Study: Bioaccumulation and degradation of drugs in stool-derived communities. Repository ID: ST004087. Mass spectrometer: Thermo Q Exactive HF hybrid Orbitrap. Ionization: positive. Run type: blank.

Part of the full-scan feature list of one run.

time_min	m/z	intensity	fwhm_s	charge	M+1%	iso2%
2.35	210.197	4.5e4	4	-	-	-
2.35	211.941	4.3e4	5	-	-	-
2.35	359.819	3.9e4	6	-	-	-
2.35	196.942	2.6e4	3	-	-	-
2.36	227.086	7.6e5	2	-	-	-
2.36	106.087	2.4e5	15	-	-	-
2.36	205.105	2.2e5	2	-	-	-
2.36	128.057	1.9e5	3	-	-	-
2.36	426.223	1.5e5	4	2	48	-
2.36	189.889	5.1e4	5	-	-	-
2.36	159.149	4.5e4	6	-	-	-
2.36	134.109	4.1e4	3	-	-	-
2.36	126.092	3.3e4	3	-	-	-
2.36	229.155	2.0e5	3	-	-	-
2.36	223.108	8.4e4	5	-	-	-
2.36	128.082	5.1e4	13	-	-	-
2.36	356.280	4.2e4	3	-	-	-
2.36	176.953	4.1e4	7	-	-	-
2.36	131.090	3.9e4	8	-	-	-
2.37	329.918	7.7e4	3	-	-	-
2.37	154.061	5.2e4	9	-	-	-
2.37	319.888	5.0e4	6	-	-	-
2.37	98.985	4.9e4	6	-	-	-
2.37	332.911	4.8e4	6	-	-	-
2.37	322.883	4.3e4	5	-	-	-
2.37	132.092	3.3e4	5	-	-	-
2.37	395.796	3.0e4	4	-	-	-
2.38	85.029	7.7e4	2	-	-	-
2.38	193.930	7.5e4	8	-	-	-
2.38	199.917	7.0e4	8	-	-	-
2.38	251.889	5.8e4	6	-	-	-
2.38	327.919	5.7e4	10	-	-	-
2.38	273.053	4.8e4	6	-	-	-
2.38	303.148	4.8e4	6	-	-	-
2.38	208.140	4.7e4	2	-	-	-
2.38	204.123	3.8e4	5	-	-	-
2.38	149.941	3.7e4	7	-	-	-
2.38	206.136	3.7e5	2	-	-	-
2.38	326.920	8.1e4	7	-	-	-
2.38	197.168	5.6e4	19	-	-	-
2.38	196.185	5.2e4	11	-	-	-
2.38	142.959	3.8e4	3	-	-	-
2.38	151.062	3.5e4	5	-	-	-
2.38	157.974	3.4e4	3	-	-	-
2.38	195.113	3.3e4	5	-	-	-
2.38	73.065	3.0e4	3	-	-	-
2.38	163.171	2.6e4	3	-	-	-
2.38	143.118	2.5e4	5	-	-	-
2.39	242.119	2.7e5	2	-	-	-
2.39	305.900	1.7e5	11	-	-	-
2.39	77.040	1.3e5	5	-	-	-
2.39	171.138	4.2e4	6	-	-	-
2.39	140.107	4.0e4	7	-	-	-
2.39	201.976	4.0e4	4	-	-	-
2.39	249.135	3.5e4	6	-	-	-
2.39	332.860	3.4e4	2	-	-	-
2.40	199.975	1.2e5	12	-	-	-
2.40	214.148	1.1e5	7	-	-	-
2.40	214.106	6.9e4	7	-	-	-
2.40	188.128	5.5e4	44	-	-	-
2.40	183.113	5.0e4	21	-	-	-
2.40	566.571	5.0e4	4	-	-	-
2.40	181.134	4.6e4	17	-	-	-
2.40	86.112	3.4e4	12	-	-	-
2.40	185.165	3.2e4	5	-	-	-
2.41	234.957	2.0e5	8	-	-	-
2.41	201.991	1.8e5	11	-	-	-
2.41	314.850	6.2e4	10	-	-	-
2.41	271.917	3.4e4	3	-	-	-
2.41	276.897	3.4e4	2	-	-	-
2.41	80.131	3.2e4	6	-	-	-
2.41	131.082	3.0e4	3	-	-	-
2.41	332.893	8.2e4	9	-	-	-
2.41	214.030	7.2e4	2	-	-	-
2.41	228.146	6.4e4	2	-	-	-
2.41	160.965	5.9e4	9	-	-	-
2.41	285.894	5.3e4	7	-	-	-
2.41	186.956	4.6e4	2	-	-	-
2.41	236.957	4.2e4	5	-	-	-
2.41	190.979	3.6e4	2	-	-	-
2.41	234.149	3.5e4	4	-	-	-
2.41	184.108	3.2e4	3	-	-	-
2.42	62.061	1.5e5	12	-	-	-
2.42	119.112	1.0e5	2	-	-	-
2.42	195.994	6.5e4	8	-	-	-
2.42	368.860	4.7e4	3	-	-	-
2.42	133.061	4.3e4	7	-	-	-
2.42	128.951	4.2e4	8	-	-	-
2.42	145.986	3.3e4	5	-	-	-
2.43	139.050	1.2e5	7	-	-	-
2.43	196.161	9.9e4	3	-	-	-
2.43	196.121	7.3e4	5	-	-	-
2.43	158.985	5.4e4	4	-	-	-
2.43	172.097	3.8e4	3	-	-	-
2.43	271.138	1.0e5	2	-	-	-
2.43	184.990	3.8e4	4	-	-	-
2.43	152.055	3.0e4	3	-	-	-
2.44	159.108	2.9e5	2	-	-	-
2.44	248.005	2.9e5	2	-	-	-
2.44	398.985	1.8e5	2	-	-	-
2.44	132.096	1.2e5	8	-	-	-
2.44	77.040	1.2e5	2	-	-	-
2.44	250.002	1.0e5	2	-	-	-
2.44	217.155	6.8e4	4	-	-	-
2.44	190.015	6.1e4	2	-	-	-
2.44	120.091	5.7e4	24	-	-	-
2.44	388.342	5.3e4	12	-	-	-
2.44	146.118	3.7e4	12	-	-	-
2.44	210.170	3.7e4	2	-	-	-
2.44	119.086	3.4e4	4	-	-	-
2.44	165.113	2.9e4	3	-	-	-
2.45	258.034	7.7e5	2	-	-	-
2.45	253.055	5.9e5	2	-	-	-
2.45	140.076	5.3e5	2	-	-	-
2.45	175.119	4.6e5	3	-	-	-
2.45	369.130	4.6e5	2	-	-	-
2.45	74.061	4.4e5	24	-	-	-
2.45	280.016	4.0e5	3	-	-	-
2.45	107.087	3.8e5	2	-	-	-
2.45	153.077	3.7e5	2	-	-	-
2.45	111.097	2.1e5	2	-	-	-
2.45	391.111	1.9e5	2	-	-	-
2.45	159.098	1.9e5	2	-	-	-
2.45	368.122	1.8e5	2	-	-	-
2.45	257.026	1.8e5	2	-	-	-
2.45	269.987	1.7e5	2	-	-	-
2.45	66.043	1.6e5	2	-	-	-
2.45	310.005	1.5e5	2	-	-	-
2.45	92.071	1.3e5	15	-	-	-
2.45	114.099	1.2e5	2	-	-	-
2.45	60.075	1.1e5	2	-	-	-
2.45	156.096	1.0e5	2	-	-	-
2.45	154.084	1.0e5	2	-	-	-
2.45	331.987	9.4e4	2	-	-	-
2.45	152.071	9.3e4	3	-	-	-
2.45	405.106	9.2e4	2	-	-	-
2.45	94.071	8.6e4	2	-	-	-
2.45	262.029	8.4e4	2	-	-	-
2.45	469.055	8.3e4	2	-	-	-
2.45	174.088	6.5e4	6	-	-	-
2.45	295.990	6.4e4	2	-	-	-
2.45	155.118	5.8e4	9	-	-	-
2.45	171.113	5.1e4	19	-	-	-
2.45	160.097	3.4e4	5	-	-	-
2.45	87.093	3.2e4	7	-	-	-
2.45	192.087	2.8e4	3	-	-	-
2.45	156.077	2.0e5	10	-	-	-
2.45	202.073	2.0e5	3	-	-	-
2.45	89.035	1.6e5	9	-	-	-
2.45	260.034	1.3e5	3	-	-	-
2.45	176.139	7.5e4	10	-	-	-
2.45	117.102	5.9e4	48	-	-	-
2.45	151.087	4.0e4	7	-	-	-
2.45	425.946	4.0e4	2	-	-	-
2.45	179.128	3.3e4	3	-	-	-
2.46	77.040	1.2e5	5	-	-	-
2.46	245.129	6.5e4	3	-	-	-
2.46	271.984	5.7e4	2	-	-	-
2.46	212.092	4.4e4	9	-	-	-
2.47	91.055	1.1e5	8	-	-	-
2.47	214.074	9.2e4	4	-	-	-
2.47	196.155	5.1e4	4	-	-	-
2.47	131.090	4.1e4	5	-	-	-
2.47	201.976	3.1e4	3	-	-	-
2.47	112.087	2.9e4	4	-	-	-
2.47	145.097	7.7e4	9	-	-	-
2.47	138.055	7.0e4	7	-	-	-
2.47	314.850	5.1e4	2	-	-	-
2.47	304.916	3.6e4	3	-	-	-
2.47	328.139	3.5e4	6	-	-	-
2.47	199.988	3.5e4	2	-	-	-
2.47	220.891	2.6e4	3	-	-	-
2.48	209.946	2.9e5	4	-	-	-
2.48	167.013	9.0e4	13	-	-	-
2.48	261.918	7.4e4	7	-	-	-
2.48	149.111	7.0e4	2	-	-	-
2.48	168.920	6.5e4	12	-	-	-
2.48	382.837	5.6e4	2	-	-	-
2.48	282.911	5.5e4	9	-	-	-
2.48	158.985	4.4e4	5	-	-	-
2.48	123.081	3.0e4	2	-	-	-
2.49	146.093	1.4e5	5	-	-	-
2.49	160.986	1.3e5	5	-	-	-
2.49	214.145	1.0e5	7	-	-	-
2.49	277.965	8.8e4	8	-	-	-
2.49	165.095	6.0e4	2	-	-	-
2.49	470.812	5.7e4	5	-	-	-
2.49	199.144	4.7e4	27	-	-	-
2.49	142.991	4.2e4	11	-	-	-
2.49	306.916	4.1e4	2	-	-	-
2.49	279.948	3.3e4	2	-	-	-
2.49	214.080	1.2e5	4	-	-	-
2.49	89.071	9.1e4	17	-	-	-
2.49	230.949	6.6e4	5	-	-	-
2.49	141.066	6.1e4	23	-	-	-
2.49	162.981	5.6e4	3	-	-	-
2.49	303.948	4.6e4	2	-	-	-
2.49	133.061	3.6e4	3	-	-	-
2.50	236.939	2.0e5	8	-	-	-
2.50	253.965	1.5e5	4	-	-	-
2.50	263.900	1.5e5	4	-	-	-
2.50	132.108	1.1e5	6	-	-	-
2.50	215.139	1.0e5	3	-	-	-
2.50	487.838	9.4e4	4	-	-	-
2.50	141.983	8.5e4	11	-	-	-
2.50	254.949	7.4e4	9	-	-	-
2.50	184.181	6.0e4	5	-	-	-
2.50	115.051	5.4e4	13	-	-	-
2.50	186.956	5.0e4	4	-	-	-
2.50	382.870	4.7e4	2	-	-	-
2.50	187.947	4.7e4	3	-	-	-
2.50	200.192	4.3e4	4	-	-	-
2.50	196.156	4.1e4	2	-	-	-
2.50	226.012	4.0e4	3	-	-	-
2.50	137.107	3.2e4	3	-	-	-
2.50	129.074	2.5e4	3	-	-	-
2.51	90.977	4.8e5	3	-	-	-
2.51	194.118	3.1e5	6	-	-	-
2.51	122.081	2.4e5	10	-	-	-
2.51	212.939	1.3e5	5	-	-	-
2.51	304.926	1.1e5	4	-	-	-
2.51	280.926	7.0e4	4	-	-	-
2.51	119.084	5.9e4	21	-	-	-
2.51	303.884	5.1e4	3	-	-	-
2.51	281.910	4.3e4	3	-	-	-
2.51	76.076	3.6e4	6	-	-	-
2.51	220.935	3.5e4	4	-	-	-
2.51	140.071	2.7e4	3	-	-	-
2.52	125.130	4.1e5	3	-	-	-
2.52	226.061	1.7e5	2	-	-	-
2.52	293.041	1.6e5	2	-	-	-
2.52	271.059	1.6e5	2	-	-	-
2.52	214.102	1.5e5	3	-	-	-
2.52	250.044	1.1e5	2	-	-	-
2.52	60.081	2.9e4	5	-	-	-
2.52	84.912	2.8e4	5	-	-	-
2.52	299.119	4.3e5	2	-	-	-
2.52	162.907	3.2e5	4	-	-	-
2.52	248.043	3.0e5	2	-	-	-
2.52	381.870	1.7e5	5	-	-	-
2.52	289.070	1.5e5	2	-	-	-
2.52	411.011	1.2e5	2	-	-	-
2.52	62.099	1.0e5	2	-	-	-
2.52	82.945	6.3e4	11	-	-	-
2.52	186.074	5.6e4	2	-	-	-
2.52	361.029	5.4e4	2	-	-	-
2.52	162.050	4.8e4	3	-	-	-
2.52	107.061	4.1e4	13	-	-	-
2.52	214.130	3.7e4	2	-	-	-
2.52	152.054	3.6e4	5	-	-	-
2.53	203.223	5.3e5	4	1	10	-
2.53	238.088	2.6e5	2	-	-	-
2.53	316.031	2.0e5	3	-	-	-
2.53	374.063	2.0e5	2	-	-	-
2.53	80.948	1.5e5	10	-	-	-
2.53	107.967	1.4e5	18	-	-	-
2.53	99.092	1.1e5	19	-	-	-
2.53	129.139	9.2e4	5	-	-	-
2.53	318.031	6.1e4	2	-	-	-
2.53	214.070	5.9e4	16	-	-	-
2.53	69.045	5.5e4	9	-	-	-
2.53	213.208	4.6e4	5	-	-	-
2.53	303.893	4.4e4	3	-	-	-
2.54	306.075	4.5e5	2	-	-	-
2.54	164.930	2.3e5	7	-	-	-
2.54	384.018	1.7e5	2	-	-	-
2.54	442.051	1.4e5	2	-	-	-
2.54	218.920	9.8e4	3	-	-	-
2.54	198.957	9.8e4	3	-	-	-
2.54	452.006	9.7e4	2	-	-	-
2.54	264.929	8.9e4	3	-	-	-
2.54	128.954	7.7e4	3	-	-	-
2.54	353.869	7.5e4	3	-	-	-
2.54	240.903	5.3e4	6	-	-	-
2.54	106.951	5.2e4	4	-	-	-
2.54	62.982	5.1e4	3	-	-	-
2.54	152.082	3.7e4	5	-	-	-
2.54	149.071	3.5e4	5	-	-	-
2.54	196.153	3.0e4	2	-	-	-
2.54	238.907	1.2e5	7	-	-	-
2.54	331.887	8.9e4	4	-	-	-
2.54	310.913	7.2e4	4	-	-	-
2.54	132.131	6.4e4	3	-	-	-
2.54	111.044	6.0e4	24	-	-	-
2.54	175.954	4.6e4	5	-	-	-
2.54	385.841	4.1e4	2	-	-	-
2.55	140.068	1.8e5	4	-	-	-
2.55	105.070	1.6e5	18	-	-	-
2.55	374.883	1.4e5	5	-	-	-
2.55	442.870	9.3e4	3	-	-	-
2.55	131.082	9.3e4	3	-	-	-
2.55	284.910	6.8e4	5	-	-	-
2.55	488.873	6.5e4	2	-	-	-
2.55	587.549	6.3e4	7	-	-	-
2.55	176.066	5.7e4	9	-	-	-
2.55	61.085	5.5e4	2	-	-	-
2.55	209.092	5.2e4	8	-	-	-
2.55	81.045	4.9e4	3	-	-	-
2.55	165.728	4.6e4	3	-	-	-
2.55	550.845	4.5e4	2	-	-	-
2.55	212.103	4.4e4	6	-	-	-
2.55	87.056	3.7e4	8	-	-	-
2.56	88.113	9.7e5	7	-	-	-
2.56	100.076	7.3e5	11	-	-	-
2.56	498.902	5.0e5	2	-	-	-
2.56	185.115	4.1e5	4	-	-	-
2.56	440.870	3.4e5	3	-	-	-
2.56	566.889	2.8e5	2	-	-	-
2.56	187.113	2.6e5	2	-	-	-
2.56	216.923	2.5e5	5	-	-	-
2.56	242.926	2.1e5	3	-	-	-
2.56	164.125	2.0e5	2	-	-	-
2.56	166.128	2.0e5	2	-	-	-
2.56	236.072	1.6e5	4	-	-	-
2.56	252.876	1.5e5	4	-	-	-
2.56	406.329	1.2e5	12	-	-	-
2.56	139.048	1.1e5	5	-	-	-
2.56	644.831	9.9e4	2	-	-	-
2.56	420.885	8.7e4	3	-	-	-
2.56	233.079	8.6e4	7	-	-	-
2.56	148.097	7.4e4	17	-	-	-
2.56	378.901	7.1e4	2	-	-	-
2.56	456.840	6.9e4	2	-	-	-
2.56	237.170	6.7e4	11	-	-	-
2.56	281.905	5.9e4	2	-	-	-
2.56	576.844	5.9e4	2	-	-	-
2.56	173.078	5.7e4	2	-	-	-
2.56	559.518	5.3e4	8	-	-	-
2.56	261.110	5.1e4	8	-	-	-
2.56	154.087	4.5e4	4	-	-	-
2.56	87.064	2.7e4	2	-	-	-
2.56	430.914	9.3e5	2	-	-	-
2.56	306.895	2.1e5	4	-	-	-
2.56	508.857	1.9e5	3	-	-	-
2.56	77.040	1.5e5	5	-	-	-
2.56	349.892	1.3e5	3	-	-	-
2.56	243.942	1.3e5	4	-	-	-
2.56	634.876	1.2e5	2	-	-	-
2.56	352.898	1.1e5	3	-	-	-
2.56	540.890	1.0e5	2	-	-	-
2.56	608.877	9.9e4	2	-	-	-
2.56	311.929	7.5e4	3	-	-	-
2.56	472.902	7.2e4	2	-	-	-
2.56	482.857	7.0e4	2	-	-	-
2.56	510.857	5.7e4	2	-	-	-
2.56	230.894	5.5e4	5	-	-	-
2.56	376.878	4.3e4	3	-	-	-
2.56	97.065	3.7e4	4	-	-	-
2.57	304.894	7.1e5	6	-	-	-
2.57	372.882	3.9e5	4	-	-	-
2.57	184.889	2.1e5	5	-	-	-
2.57	320.864	1.4e5	4	-	-	-
2.57	232.918	9.5e4	4	-	-	-
2.57	298.882	9.4e4	4	-	-	-
2.57	203.053	9.3e4	2	-	-	-
2.57	388.852	8.5e4	3	-	-	-
2.57	105.043	8.1e4	6	-	-	-
2.57	300.905	7.8e4	4	-	-	-
2.57	173.129	4.3e4	16	-	-	-
2.57	75.056	4.2e4	5	-	-	-
2.57	326.877	3.9e4	3	-	-	-
2.58	269.958	9.9e4	2	-	-	-
2.58	132.129	8.4e4	24	-	-	-
2.58	308.890	8.0e4	5	-	-	-
2.58	250.178	7.8e4	12	-	-	-
2.58	335.125	5.8e4	17	-	-	-
2.58	69.045	5.3e4	13	-	-	-
2.58	210.170	3.5e4	4	-	-	-
2.59	210.978	2.9e5	2	-	-	-
2.59	133.983	2.8e5	2	-	-	-
2.59	214.101	1.9e5	3	-	-	-
2.59	214.148	1.4e5	4	-	-	-
2.59	278.965	1.1e5	2	-	-	-
2.59	356.908	7.5e4	2	-	-	-
2.59	302.899	6.2e4	7	-	-	-
2.59	382.837	5.2e4	4	-	-	-
2.59	536.166	5.0e4	5	-	-	-
2.59	174.113	5.0e4	29	-	-	-
2.59	151.062	4.6e4	22	-	-	-
2.59	183.149	4.4e4	7	-	-	-
2.59	86.111	3.3e4	5	-	-	-
2.59	288.921	1.2e5	2	-	-	-
2.59	214.074	9.1e4	8	-	-	-
2.59	142.991	6.6e4	3	-	-	-
2.59	282.910	4.9e4	4	-	-	-
2.59	98.097	4.4e4	16	-	-	-
2.59	171.138	3.6e4	5	-	-	-
2.60	193.972	1.2e5	2	-	-	-
2.60	147.121	1.1e5	2	-	-	-
2.60	214.106	1.0e5	7	-	-	-
2.60	196.221	7.2e4	19	-	-	-
2.60	294.866	7.2e4	7	-	-	-
2.60	538.799	4.6e4	10	-	-	-
2.60	191.082	3.8e4	13	-	-	-
2.60	217.155	3.5e4	4	-	-	-
2.61	88.112	8.5e5	2	-	-	-
2.61	236.907	1.2e5	7	-	-	-
2.61	214.070	1.0e5	3	-	-	-
2.61	151.050	6.6e4	4	-	-	-
2.61	196.184	6.3e4	13	-	-	-
